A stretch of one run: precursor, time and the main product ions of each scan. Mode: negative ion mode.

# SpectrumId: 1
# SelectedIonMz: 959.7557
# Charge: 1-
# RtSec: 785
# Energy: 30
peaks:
89.224 -> 37,
102.957 -> 91,
107.240 -> 41,
126.643 -> 38,
132.670 -> 34,
173.486 -> 100,
223.534 -> 38,
279.233 -> 75,
293.545 -> 34,
376.573 -> 34

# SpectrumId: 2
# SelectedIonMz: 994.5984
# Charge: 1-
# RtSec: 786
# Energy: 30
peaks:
112.986 -> 100,
295.141 -> 10,
330.955 -> 12,
344.030 -> 11,
372.933 -> 10,
407.293 -> 10,
540.263 -> 10,
611.547 -> 11,
751.242 -> 12

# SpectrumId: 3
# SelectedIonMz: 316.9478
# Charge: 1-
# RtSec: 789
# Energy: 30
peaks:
112.985 -> 100,
173.490 -> 3

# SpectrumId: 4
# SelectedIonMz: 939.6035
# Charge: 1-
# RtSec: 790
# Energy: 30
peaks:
112.986 -> 100,
243.926 -> 13,
406.310 -> 15,
406.350 -> 15,
419.514 -> 14,
481.319 -> 13,
609.002 -> 17,
743.610 -> 22,
787.152 -> 12,
885.804 -> 14

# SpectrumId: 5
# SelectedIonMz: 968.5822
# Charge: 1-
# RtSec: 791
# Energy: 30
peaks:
112.985 -> 100,
450.098 -> 8,
468.300 -> 9,
574.066 -> 7

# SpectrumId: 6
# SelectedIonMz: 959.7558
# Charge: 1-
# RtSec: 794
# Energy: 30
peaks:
148.811 -> 33,
148.817 -> 46,
148.822 -> 40,
148.828 -> 60,
148.835 -> 100,
148.841 -> 48,
148.846 -> 47,
148.858 -> 32,
279.233 -> 36,
526.654 -> 26

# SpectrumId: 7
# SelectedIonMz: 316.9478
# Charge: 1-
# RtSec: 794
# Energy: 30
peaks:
112.985 -> 100

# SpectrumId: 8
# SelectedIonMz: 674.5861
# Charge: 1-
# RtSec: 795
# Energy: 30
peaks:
103.128 -> 75,
291.222 -> 100,
384.449 -> 87,
452.824 -> 97

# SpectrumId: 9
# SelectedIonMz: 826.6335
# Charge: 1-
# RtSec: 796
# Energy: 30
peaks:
148.829 -> 11,
279.233 -> 100,
281.249 -> 25,
367.358 -> 26

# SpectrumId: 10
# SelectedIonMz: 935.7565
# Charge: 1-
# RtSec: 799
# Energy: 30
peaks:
95.089 -> 87,
131.822 -> 100,
151.153 -> 91,
186.915 -> 87,
673.242 -> 97

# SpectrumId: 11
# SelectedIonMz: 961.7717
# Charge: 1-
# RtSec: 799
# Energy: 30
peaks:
127.161 -> 72,
161.135 -> 77,
258.137 -> 82,
281.247 -> 93,
385.944 -> 98,
838.089 -> 100,
850.482 -> 86

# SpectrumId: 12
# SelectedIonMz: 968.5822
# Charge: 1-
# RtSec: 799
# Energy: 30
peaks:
112.986 -> 100,
152.103 -> 12,
264.865 -> 15,
380.198 -> 14,
408.241 -> 13,
445.124 -> 14,
628.196 -> 13,
758.678 -> 15

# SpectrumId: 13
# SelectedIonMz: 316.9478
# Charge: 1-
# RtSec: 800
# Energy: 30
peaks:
112.985 -> 100

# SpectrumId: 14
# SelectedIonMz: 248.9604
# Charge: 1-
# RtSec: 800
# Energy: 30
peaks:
112.985 -> 100

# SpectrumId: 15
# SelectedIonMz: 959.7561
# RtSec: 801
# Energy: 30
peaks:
79.074 -> 77,
82.944 -> 65,
125.045 -> 67,
157.086 -> 66,
167.803 -> 67,
281.249 -> 81,
407.879 -> 100,
670.426 -> 69

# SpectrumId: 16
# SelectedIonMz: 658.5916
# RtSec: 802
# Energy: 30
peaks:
174.026 -> 95,
175.002 -> 87,
177.209 -> 91,
194.784 -> 90,
397.974 -> 84,
409.958 -> 100,
474.312 -> 98,
483.884 -> 91

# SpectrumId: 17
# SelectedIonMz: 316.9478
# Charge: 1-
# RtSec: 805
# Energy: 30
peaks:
112.985 -> 100

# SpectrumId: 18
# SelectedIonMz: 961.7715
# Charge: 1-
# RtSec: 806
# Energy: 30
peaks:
101.034 -> 66,
132.076 -> 87,
243.795 -> 89,
262.313 -> 94,
264.043 -> 82,
341.773 -> 100,
398.368 -> 84,
503.529 -> 90,
565.444 -> 86,
751.353 -> 83

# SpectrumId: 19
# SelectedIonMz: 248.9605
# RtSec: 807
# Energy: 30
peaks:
112.985 -> 100

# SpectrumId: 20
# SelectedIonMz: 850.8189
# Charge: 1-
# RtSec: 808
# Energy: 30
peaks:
102.957 -> 25,
112.985 -> 37,
168.043 -> 61,
238.932 -> 100,
248.961 -> 40,
279.234 -> 42,
306.920 -> 84,
316.947 -> 22,
359.744 -> 21,
790.652 -> 77

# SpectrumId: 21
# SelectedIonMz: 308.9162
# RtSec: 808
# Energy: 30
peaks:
89.043 -> 4,
104.954 -> 100,
112.985 -> 10,
152.084 -> 6,
178.921 -> 4,
215.207 -> 4,
217.217 -> 4,
251.850 -> 4,
294.233 -> 4,
307.256 -> 4

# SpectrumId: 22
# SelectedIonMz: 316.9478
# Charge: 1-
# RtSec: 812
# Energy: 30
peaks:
112.985 -> 100

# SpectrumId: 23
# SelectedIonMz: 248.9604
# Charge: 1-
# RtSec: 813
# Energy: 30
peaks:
112.985 -> 100

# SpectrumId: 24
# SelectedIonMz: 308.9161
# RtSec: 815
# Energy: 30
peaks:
87.969 -> 3,
98.900 -> 3,
104.954 -> 100,
112.985 -> 11,
148.927 -> 4,
152.084 -> 5,
173.159 -> 3,
209.155 -> 5

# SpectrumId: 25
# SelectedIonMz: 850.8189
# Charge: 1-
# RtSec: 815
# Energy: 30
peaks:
102.957 -> 41,
112.985 -> 29,
168.044 -> 46,
238.932 -> 100,
248.960 -> 39,
275.864 -> 26,
279.233 -> 31,
306.919 -> 84,
643.866 -> 25,
790.652 -> 84

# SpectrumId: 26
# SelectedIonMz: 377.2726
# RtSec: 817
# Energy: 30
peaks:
76.916 -> 5,
78.926 -> 5,
104.954 -> 100,
112.985 -> 18,
184.775 -> 6,
262.752 -> 6,
266.781 -> 6

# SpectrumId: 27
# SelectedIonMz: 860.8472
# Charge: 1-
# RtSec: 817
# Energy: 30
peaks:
112.985 -> 33,
180.973 -> 22,
248.960 -> 71,
279.232 -> 21,
280.236 -> 26,
281.249 -> 100,
283.264 -> 19,
309.280 -> 27,
311.295 -> 60,
316.949 -> 33

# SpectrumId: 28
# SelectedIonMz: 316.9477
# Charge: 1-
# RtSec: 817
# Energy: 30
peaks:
112.985 -> 100

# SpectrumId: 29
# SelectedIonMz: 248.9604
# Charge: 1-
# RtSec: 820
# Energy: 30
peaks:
112.985 -> 100

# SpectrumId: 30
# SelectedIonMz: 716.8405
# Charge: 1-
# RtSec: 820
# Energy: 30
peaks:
93.967 -> 20,
97.866 -> 18,
104.954 -> 44,
106.866 -> 18,
112.986 -> 25,
240.928 -> 100,
302.184 -> 20,
308.917 -> 47

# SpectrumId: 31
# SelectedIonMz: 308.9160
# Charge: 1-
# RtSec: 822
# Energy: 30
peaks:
83.915 -> 4,
102.956 -> 5,
104.954 -> 100,
112.985 -> 14,
136.915 -> 4,
152.084 -> 4,
221.105 -> 5,
222.986 -> 4,
236.822 -> 5

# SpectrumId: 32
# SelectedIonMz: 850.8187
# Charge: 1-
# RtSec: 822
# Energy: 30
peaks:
102.956 -> 37,
238.932 -> 100,
248.960 -> 46,
279.232 -> 32,
281.249 -> 38,
306.919 -> 75,
408.355 -> 30,
612.722 -> 28,
613.746 -> 29,
790.648 -> 34

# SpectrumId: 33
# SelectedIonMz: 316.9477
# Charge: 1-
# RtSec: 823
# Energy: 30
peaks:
112.985 -> 100

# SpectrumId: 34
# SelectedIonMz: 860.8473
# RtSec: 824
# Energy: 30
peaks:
112.985 -> 4,
248.961 -> 11,
281.249 -> 100,
283.265 -> 6,
309.280 -> 6,
311.296 -> 41,
316.948 -> 3,
536.375 -> 5,
800.619 -> 6

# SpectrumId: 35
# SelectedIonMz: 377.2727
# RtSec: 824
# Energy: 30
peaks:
102.956 -> 7,
104.954 -> 100,
112.985 -> 12,
178.088 -> 5,
188.137 -> 5,
232.890 -> 6,
364.077 -> 5

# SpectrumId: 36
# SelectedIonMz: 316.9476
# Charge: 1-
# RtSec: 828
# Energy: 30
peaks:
112.985 -> 100

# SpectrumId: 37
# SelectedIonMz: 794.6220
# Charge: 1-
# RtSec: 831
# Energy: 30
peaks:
158.923 -> 5,
179.856 -> 5,
219.066 -> 9,
251.831 -> 5,
321.364 -> 5,
570.151 -> 5,
760.633 -> 5,
764.573 -> 14,
779.599 -> 100,
794.622 -> 7

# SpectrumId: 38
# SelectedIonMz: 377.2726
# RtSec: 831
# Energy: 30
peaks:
77.427 -> 6,
104.954 -> 100,
112.985 -> 19,
126.595 -> 7,
139.746 -> 6,
173.488 -> 39,
187.248 -> 7,
235.800 -> 7,
315.542 -> 7,
341.536 -> 6

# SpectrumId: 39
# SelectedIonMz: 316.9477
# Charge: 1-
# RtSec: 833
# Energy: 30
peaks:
112.985 -> 100

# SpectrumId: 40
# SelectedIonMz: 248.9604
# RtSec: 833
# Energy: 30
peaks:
112.986 -> 100,
173.485 -> 4

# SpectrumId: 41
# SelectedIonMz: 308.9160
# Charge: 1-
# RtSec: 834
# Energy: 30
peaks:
104.954 -> 100,
112.985 -> 12,
201.866 -> 5,
209.155 -> 6,
219.084 -> 5,
298.976 -> 5

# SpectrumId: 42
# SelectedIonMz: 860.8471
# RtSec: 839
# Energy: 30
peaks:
112.985 -> 5,
224.069 -> 3,
248.961 -> 10,
281.249 -> 100,
283.265 -> 6,
311.296 -> 45,
316.948 -> 3,
800.616 -> 4

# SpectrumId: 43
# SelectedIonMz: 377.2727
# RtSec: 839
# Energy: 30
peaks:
102.956 -> 7,
104.954 -> 100,
112.985 -> 17,
148.816 -> 11,
148.822 -> 10,
148.828 -> 10,
148.835 -> 24,
148.840 -> 8,
148.846 -> 11,
148.852 -> 10

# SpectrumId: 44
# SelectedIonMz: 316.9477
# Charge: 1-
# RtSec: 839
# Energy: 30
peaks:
112.985 -> 100

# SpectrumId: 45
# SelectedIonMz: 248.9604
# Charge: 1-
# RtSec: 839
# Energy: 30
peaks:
112.985 -> 100

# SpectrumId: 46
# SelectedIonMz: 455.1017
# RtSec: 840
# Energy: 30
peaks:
112.986 -> 100,
114.989 -> 11,
134.119 -> 10,
176.786 -> 12,
267.801 -> 11,
341.107 -> 15,
386.224 -> 10,
421.212 -> 11

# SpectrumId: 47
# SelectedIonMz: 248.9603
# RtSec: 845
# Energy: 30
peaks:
112.985 -> 100

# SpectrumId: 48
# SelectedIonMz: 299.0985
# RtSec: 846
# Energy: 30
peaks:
90.930 -> 18,
94.925 -> 100,
104.953 -> 31,
154.947 -> 54,
176.991 -> 20,
196.994 -> 83,
239.041 -> 41

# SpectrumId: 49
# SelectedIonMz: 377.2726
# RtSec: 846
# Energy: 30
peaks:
102.920 -> 6,
102.957 -> 10,
104.954 -> 100,
112.985 -> 25,
119.069 -> 7,
122.837 -> 5,
193.960 -> 8,
240.843 -> 6

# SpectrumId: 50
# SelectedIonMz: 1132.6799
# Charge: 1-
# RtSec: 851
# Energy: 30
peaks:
126.905 -> 100,
144.167 -> 11,
148.814 -> 18,
148.831 -> 56,
148.844 -> 26,
341.307 -> 12,
539.367 -> 10,
691.054 -> 12,
895.178 -> 15,
967.548 -> 11

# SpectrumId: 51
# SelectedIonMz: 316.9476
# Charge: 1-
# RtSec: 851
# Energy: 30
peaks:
112.985 -> 100

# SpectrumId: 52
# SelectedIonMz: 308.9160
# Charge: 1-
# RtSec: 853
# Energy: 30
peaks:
102.957 -> 5,
104.954 -> 100,
112.986 -> 15,
130.860 -> 4,
214.169 -> 5,
259.851 -> 4

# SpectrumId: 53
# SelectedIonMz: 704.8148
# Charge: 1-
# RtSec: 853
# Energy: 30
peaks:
92.928 -> 42,
102.956 -> 29,
110.937 -> 26,
151.888 -> 25,
228.903 -> 100,
238.932 -> 43,
296.891 -> 27,
358.744 -> 27,
489.925 -> 27,
525.569 -> 29

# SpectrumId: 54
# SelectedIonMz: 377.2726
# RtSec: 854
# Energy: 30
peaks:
87.075 -> 5,
96.040 -> 4,
102.957 -> 5,
104.954 -> 100,
112.985 -> 21,
172.941 -> 6,
205.150 -> 5,
327.281 -> 5

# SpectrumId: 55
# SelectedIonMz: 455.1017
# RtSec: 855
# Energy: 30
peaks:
112.986 -> 100,
114.989 -> 13,
201.899 -> 8,
203.787 -> 7,
214.247 -> 8,
234.750 -> 8,
295.184 -> 8,
352.123 -> 7,
367.166 -> 8

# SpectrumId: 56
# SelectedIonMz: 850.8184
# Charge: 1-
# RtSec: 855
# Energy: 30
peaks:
84.051 -> 42,
102.956 -> 53,
224.808 -> 49,
238.932 -> 100,
253.864 -> 50,
306.920 -> 70,
334.664 -> 43,
408.941 -> 49,
438.428 -> 43,
499.796 -> 47

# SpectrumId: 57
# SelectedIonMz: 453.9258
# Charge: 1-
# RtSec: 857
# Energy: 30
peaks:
112.986 -> 100,
113.989 -> 44,
153.167 -> 9,
299.967 -> 11,
387.821 -> 9,
408.497 -> 11

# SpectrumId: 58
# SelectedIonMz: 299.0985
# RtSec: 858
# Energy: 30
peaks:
88.976 -> 14,
94.925 -> 30,
115.958 -> 13,
154.947 -> 40,
160.986 -> 14,
196.994 -> 100,
239.042 -> 37

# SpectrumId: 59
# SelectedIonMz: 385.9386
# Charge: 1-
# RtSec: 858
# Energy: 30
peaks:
76.929 -> 19,
78.102 -> 15,
89.037 -> 17,
89.898 -> 17,
112.986 -> 100,
113.989 -> 39,
124.831 -> 18,
128.027 -> 17,
139.171 -> 18,
302.044 -> 17

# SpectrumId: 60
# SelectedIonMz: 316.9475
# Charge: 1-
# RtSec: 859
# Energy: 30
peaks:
112.985 -> 100

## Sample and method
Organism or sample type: Helicoverpa armigera
MS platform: Thermo Fusion Tribrid Orbitrap
Preparation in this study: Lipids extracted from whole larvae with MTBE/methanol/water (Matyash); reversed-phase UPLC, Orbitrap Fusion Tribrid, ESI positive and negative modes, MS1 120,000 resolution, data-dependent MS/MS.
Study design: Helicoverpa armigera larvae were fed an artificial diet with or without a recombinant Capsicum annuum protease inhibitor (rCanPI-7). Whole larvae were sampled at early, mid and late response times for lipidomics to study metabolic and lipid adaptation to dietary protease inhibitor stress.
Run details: method: negative mode; medium: artificial diet; material: whole larvae; time: mid response (12-24 h); treatment: artificial diet (control)
Project: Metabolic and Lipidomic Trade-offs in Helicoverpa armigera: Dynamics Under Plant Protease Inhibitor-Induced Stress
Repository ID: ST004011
